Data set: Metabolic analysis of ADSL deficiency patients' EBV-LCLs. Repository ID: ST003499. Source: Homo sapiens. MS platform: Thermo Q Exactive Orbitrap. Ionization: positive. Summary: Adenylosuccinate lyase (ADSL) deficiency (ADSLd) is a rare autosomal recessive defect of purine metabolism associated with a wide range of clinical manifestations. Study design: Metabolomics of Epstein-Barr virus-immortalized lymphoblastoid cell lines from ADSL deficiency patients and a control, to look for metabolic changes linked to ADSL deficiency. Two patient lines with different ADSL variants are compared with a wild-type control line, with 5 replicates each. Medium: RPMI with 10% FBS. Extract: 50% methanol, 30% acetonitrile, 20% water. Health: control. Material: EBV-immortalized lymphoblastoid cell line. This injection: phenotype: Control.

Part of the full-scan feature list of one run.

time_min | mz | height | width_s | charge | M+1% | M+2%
19.72 | 343.145 | 2.4e5 | 30 | - | - | -
19.72 | 126.055 | 1.8e5 | 132 | - | - | -
19.72 | 140.972 | 1.4e5 | 163 | - | - | -
19.72 | 87.092 | 1.3e5 | 123 | - | - | -
19.74 | 190.127 | 1.1e5 | 141 | - | - | -
19.79 | 186.944 | 1.2e5 | 155 | - | - | -
19.81 | 98.984 | 4.1e5 | 12 | - | - | -
19.83 | 343.646 | 7.9e4 | 35 | - | - | -
19.85 | 164.067 | 6.8e5 | 167 | - | - | -
19.94 | 828.089 | 1.0e5 | 38 | 3 | 100 | -
19.96 | 98.984 | 4.0e5 | 12 | - | - | -
19.98 | 236.113 | 1.8e5 | 199 | - | - | -
20.00 | 157.029 | 2.2e5 | 158 | - | - | -
20.02 | 166.065 | 1.2e5 | 154 | - | - | -
20.09 | 118.089 | 8.6e4 | 15 | - | - | -
20.11 | 97.991 | 8.1e5 | 168 | - | - | -
20.11 | 180.045 | 7.4e5 | 183 | - | - | -
20.15 | 238.898 | 7.9e4 | 127 | - | - | -
20.17 | 203.956 | 2.0e5 | 158 | - | - | -
20.19 | 98.984 | 4.0e5 | 12 | - | - | -
20.19 | 827.921 | 9.7e4 | 37 | - | - | -
20.19 | 124.041 | 9.2e4 | 68 | - | - | -
20.21 | 318.264 | 1.4e5 | 96 | - | - | -
20.21 | 139.050 | 8.5e4 | 6 | - | - | -
20.26 | 242.914 | 8.4e4 | 141 | - | - | -
20.30 | 180.964 | 9.5e4 | 144 | - | - | -
20.34 | 252.144 | 2.3e5 | 269 | - | - | -
20.34 | 119.040 | 1.5e5 | 108 | - | - | -
20.34 | 140.068 | 8.8e4 | 119 | - | - | -
20.38 | 288.225 | 3.2e5 | 229 | - | - | -
20.41 | 275.104 | 1.5e5 | 64 | - | - | -
20.41 | 709.934 | 1.1e5 | 13 | - | - | -
20.43 | 143.040 | 3.9e5 | 151 | - | - | -
20.45 | 196.080 | 1.6e5 | 156 | - | - | -
20.45 | 329.013 | 1.4e5 | 15 | - | - | -
20.45 | 212.064 | 1.0e5 | 49 | - | - | -
20.47 | 165.068 | 9.7e4 | 144 | - | - | -
20.49 | 212.104 | 2.0e5 | 19 | - | - | -
20.49 | 162.929 | 1.8e5 | 167 | - | - | -
20.49 | 136.950 | 1.8e5 | 162 | - | - | -
20.51 | 220.182 | 1.2e5 | 73 | - | - | -
20.53 | 216.066 | 5.2e5 | 96 | - | - | -
20.55 | 116.002 | 1.0e5 | 113 | - | - | -
20.55 | 212.109 | 9.3e4 | 92 | - | - | -
20.60 | 445.165 | 2.2e5 | 55 | - | - | -
20.60 | 139.050 | 8.8e4 | 28 | - | - | -
20.68 | 123.040 | 6.8e5 | 168 | - | - | -
20.68 | 193.095 | 5.0e5 | 29 | - | - | -
20.68 | 162.984 | 1.6e5 | 180 | - | - | -
20.68 | 125.038 | 1.2e5 | 156 | - | - | -
20.68 | 164.981 | 9.4e4 | 167 | - | - | -
20.75 | 182.024 | 1.2e5 | 88 | - | - | -
20.79 | 141.051 | 2.1e5 | 154 | - | - | -
20.85 | 217.069 | 8.7e4 | 60 | - | - | -
20.89 | 315.158 | 1.2e5 | 48 | - | - | -
20.89 | 139.050 | 8.9e4 | 11 | - | - | -
20.92 | 215.094 | 1.2e5 | 159 | - | - | -
20.96 | 212.106 | 2.5e5 | 207 | - | - | -
20.96 | 152.128 | 1.1e5 | 164 | - | - | -
20.96 | 212.082 | 1.1e5 | 105 | - | - | -
20.96 | 139.050 | 1.1e5 | 9 | - | - | -
21.00 | 213.094 | 1.8e5 | 212 | - | - | -
21.02 | 709.934 | 1.2e5 | 15 | - | - | -
21.04 | 98.984 | 4.7e5 | 42 | - | - | -
21.04 | 214.099 | 2.7e5 | 157 | - | - | -
21.04 | 212.085 | 2.6e5 | 201 | - | - | -
21.04 | 212.087 | 2.2e5 | 147 | - | - | -
21.04 | 134.081 | 1.4e5 | 213 | - | - | -
21.07 | 139.112 | 8.8e4 | 59 | - | - | -
21.09 | 512.416 | 1.2e5 | 12 | - | - | -
21.09 | 212.112 | 8.8e4 | 23 | - | - | -
21.09 | 268.104 | 8.1e4 | 85 | - | - | -
21.11 | 98.984 | 4.7e5 | 5 | - | - | -
21.11 | 570.457 | 1.1e5 | 14 | - | - | -
21.11 | 265.143 | 9.8e4 | 64 | - | - | -
21.11 | 239.128 | 9.5e4 | 106 | - | - | -
21.11 | 300.181 | 9.3e4 | 72 | - | - | -
21.11 | 340.212 | 9.1e4 | 31 | - | - | -
21.13 | 526.432 | 2.1e5 | 13 | - | - | -
21.13 | 468.390 | 1.9e5 | 14 | - | - | -
21.13 | 218.110 | 1.6e5 | 224 | - | - | -
21.13 | 130.967 | 1.0e5 | 67 | - | - | -
21.15 | 406.222 | 1.2e5 | 21 | - | - | -
21.15 | 540.447 | 1.1e5 | 14 | - | - | -
21.15 | 241.144 | 9.4e4 | 186 | - | - | -
21.15 | 366.227 | 9.3e4 | 18 | - | - | -
21.15 | 293.174 | 9.0e4 | 41 | - | - | -
21.17 | 482.405 | 3.4e5 | 15 | 1 | 29 | -
21.17 | 249.149 | 1.2e5 | 42 | - | - | -
21.17 | 238.144 | 9.4e4 | 44 | - | - | -
21.17 | 310.201 | 8.5e4 | 27 | - | - | -
21.17 | 253.143 | 8.3e4 | 62 | - | - | -
21.19 | 251.175 | 2.1e5 | 35 | - | - | -
21.19 | 316.188 | 1.8e5 | 19 | - | - | -
21.19 | 179.107 | 1.3e5 | 60 | - | - | -
21.19 | 267.159 | 1.2e5 | 54 | - | - | -
21.19 | 169.086 | 9.5e4 | 99 | - | - | -
21.19 | 333.206 | 8.0e4 | 18 | - | - | -
21.22 | 344.035 | 5.0e5 | 241 | - | - | -
21.22 | 438.379 | 4.6e5 | 14 | 1 | 27 | -
21.22 | 197.117 | 2.6e5 | 50 | - | - | -
21.22 | 424.363 | 2.1e5 | 14 | - | - | -
21.22 | 496.421 | 2.1e5 | 14 | - | - | -
21.22 | 181.122 | 1.7e5 | 48 | - | - | -
21.22 | 211.133 | 1.3e5 | 39 | - | - | -
21.22 | 223.133 | 1.2e5 | 37 | - | - | -
21.22 | 233.154 | 1.1e5 | 55 | - | - | -
21.22 | 237.185 | 1.1e5 | 32 | - | - | -
21.22 | 109.101 | 9.8e4 | 102 | - | - | -
21.22 | 239.164 | 9.7e4 | 26 | - | - | -
21.22 | 323.185 | 8.9e4 | 19 | - | - | -
21.22 | 298.165 | 8.8e4 | 37 | - | - | -
21.22 | 266.175 | 8.1e4 | 30 | - | - | -
21.22 | 168.069 | 8.0e4 | 37 | - | - | -
21.22 | 267.172 | 7.9e4 | 21 | - | - | -
21.24 | 98.984 | 5.4e5 | 8 | - | - | -
21.24 | 346.032 | 5.1e5 | 218 | - | - | -
21.24 | 452.395 | 2.6e5 | 14 | 1 | 31 | -
21.24 | 380.337 | 2.5e5 | 13 | - | - | -
21.24 | 251.164 | 1.7e5 | 41 | - | - | -
21.24 | 220.133 | 9.7e4 | 19 | - | - | -
21.24 | 240.159 | 9.7e4 | 77 | - | - | -
21.24 | 207.138 | 9.2e4 | 56 | - | - | -
21.24 | 269.175 | 9.0e4 | 59 | - | - | -
21.24 | 212.149 | 8.9e4 | 18 | - | - | -
21.24 | 330.218 | 8.7e4 | 19 | - | - | -
21.24 | 307.190 | 8.2e4 | 36 | - | - | -
21.24 | 261.242 | 8.2e4 | 16 | - | - | -
21.24 | 352.212 | 8.0e4 | 23 | - | - | -
21.26 | 394.353 | 4.6e5 | 14 | 1 | 27 | -
21.26 | 336.311 | 1.4e5 | 19 | - | - | -
21.26 | 238.180 | 8.2e4 | 28 | - | - | -
21.28 | 408.368 | 3.3e5 | 16 | 1 | 23 | -
21.28 | 225.148 | 1.4e5 | 46 | - | - | -
21.28 | 313.191 | 1.1e5 | 23 | - | - | -
21.28 | 282.170 | 9.7e4 | 68 | - | - | -
21.28 | 223.169 | 8.1e4 | 53 | - | - | -
21.30 | 288.253 | 2.5e5 | 14 | - | - | -
21.30 | 139.050 | 1.3e5 | 10 | - | - | -
21.30 | 237.148 | 1.1e5 | 48 | - | - | -
21.30 | 230.248 | 1.0e5 | 13 | - | - | -
21.30 | 268.191 | 9.5e4 | 39 | - | - | -
21.30 | 212.165 | 8.6e4 | 19 | - | - | -
21.30 | 247.227 | 8.4e4 | 71 | - | - | -
21.32 | 350.326 | 3.5e5 | 16 | 1 | 27 | -
21.32 | 364.342 | 2.4e5 | 16 | - | - | -
21.32 | 284.186 | 1.1e5 | 45 | - | - | -
21.32 | 242.139 | 8.1e4 | 90 | - | - | -
21.37 | 237.196 | 1.7e5 | 32 | - | - | -
21.37 | 224.165 | 1.2e5 | 39 | - | - | -
21.37 | 290.186 | 1.0e5 | 17 | - | - | -
21.37 | 261.160 | 7.9e4 | 21 | - | - | -
21.39 | 279.159 | 8.6e5 | 36 | 1 | 15 | -
21.39 | 306.300 | 1.2e5 | 19 | - | - | -
21.39 | 316.285 | 9.8e4 | 16 | - | - | -
21.39 | 272.186 | 9.2e4 | 104 | - | - | -
21.39 | 250.119 | 8.6e4 | 15 | - | - | -
21.41 | 201.160 | 8.5e4 | 212 | - | - | -
21.43 | 208.170 | 1.5e5 | 28 | - | - | -
21.43 | 89.060 | 9.1e4 | 108 | - | - | -
21.43 | 254.175 | 8.8e4 | 71 | - | - | -
21.43 | 175.108 | 8.5e4 | 97 | - | - | -
21.45 | 149.023 | 5.7e5 | 109 | - | - | -
21.45 | 235.169 | 1.3e5 | 55 | - | - | -
21.45 | 205.086 | 1.2e5 | 30 | - | - | -
21.45 | 301.141 | 1.0e5 | 28 | - | - | -
21.45 | 151.112 | 8.8e4 | 150 | - | - | -
21.45 | 153.066 | 8.6e4 | 49 | - | - | -
21.47 | 200.201 | 1.4e5 | 30 | - | - | -
21.47 | 266.897 | 8.5e4 | 153 | - | - | -
21.52 | 171.102 | 9.1e4 | 73 | - | - | -
21.56 | 247.180 | 1.0e5 | 18 | - | - | -
21.58 | 139.050 | 1.3e5 | 11 | - | - | -
21.60 | 98.984 | 4.4e5 | 14 | - | - | -
21.60 | 220.170 | 1.8e5 | 21 | - | - | -
21.60 | 203.103 | 1.4e5 | 132 | - | - | -
21.60 | 99.067 | 1.0e5 | 62 | - | - | -
21.60 | 139.123 | 9.1e4 | 47 | - | - | -
21.60 | 183.113 | 8.1e4 | 64 | - | - | -
21.64 | 168.102 | 8.1e4 | 87 | - | - | -
21.69 | 282.279 | 8.1e4 | 10 | - | - | -
21.75 | 250.988 | 2.3e5 | 33 | - | - | -
21.77 | 98.984 | 4.0e5 | 9 | - | - | -
21.77 | 85.051 | 1.3e5 | 92 | - | - | -
21.79 | 288.290 | 1.4e5 | 32 | - | - | -
21.79 | 147.055 | 8.1e4 | 14 | - | - | -
21.81 | 147.076 | 8.2e4 | 29 | - | - | -
21.86 | 181.170 | 1.8e5 | 27 | - | - | -
21.86 | 195.186 | 9.6e4 | 22 | - | - | -
22.01 | 680.480 | 1.0e5 | 68 | - | - | -
22.03 | 151.033 | 9.2e5 | 32 | 1 | 8 | -
22.03 | 98.984 | 3.4e5 | 5 | - | - | -
22.03 | 139.050 | 1.4e5 | 32 | - | - | -
22.26 | 167.082 | 1.2e5 | 142 | - | - | -
22.28 | 98.984 | 3.9e5 | 23 | - | - | -
22.50 | 240.159 | 8.2e4 | 109 | - | - | -
22.54 | 139.050 | 1.3e5 | 41 | - | - | -
22.67 | 98.984 | 3.6e5 | 5 | - | - | -
22.75 | 254.994 | 8.0e4 | 262 | - | - | -
22.86 | 98.984 | 3.8e5 | 25 | - | - | -
23.07 | 315.300 | 1.0e5 | 25 | - | - | -
23.11 | 168.069 | 9.8e4 | 112 | - | - | -
23.20 | 212.085 | 1.2e5 | 48 | - | - | -
23.20 | 214.253 | 1.1e5 | 60 | - | - | -
23.28 | 167.082 | 1.2e5 | 18 | - | - | -
23.32 | 139.050 | 1.2e5 | 116 | - | - | -
23.37 | 98.984 | 3.5e5 | 17 | - | - | -
23.37 | 211.108 | 8.3e4 | 27 | - | - | -
23.37 | 329.280 | 8.2e4 | 61 | - | - | -
23.49 | 98.984 | 3.5e5 | 14 | - | - | -
23.68 | 332.331 | 1.1e5 | 47 | - | - | -
23.73 | 98.984 | 3.2e5 | 6 | - | - | -
23.94 | 98.984 | 3.1e5 | 15 | - | - | -
23.98 | 212.085 | 1.0e5 | 48 | - | - | -
24.04 | 98.984 | 3.3e5 | 15 | - | - | -
24.36 | 98.984 | 2.8e5 | 11 | - | - | -
24.59 | 212.086 | 9.7e4 | 14 | - | - | -
24.62 | 98.984 | 3.0e5 | 13 | - | - | -
24.72 | 98.984 | 3.6e5 | 5 | - | - | -
24.98 | 98.984 | 3.0e5 | 15 | - | - | -
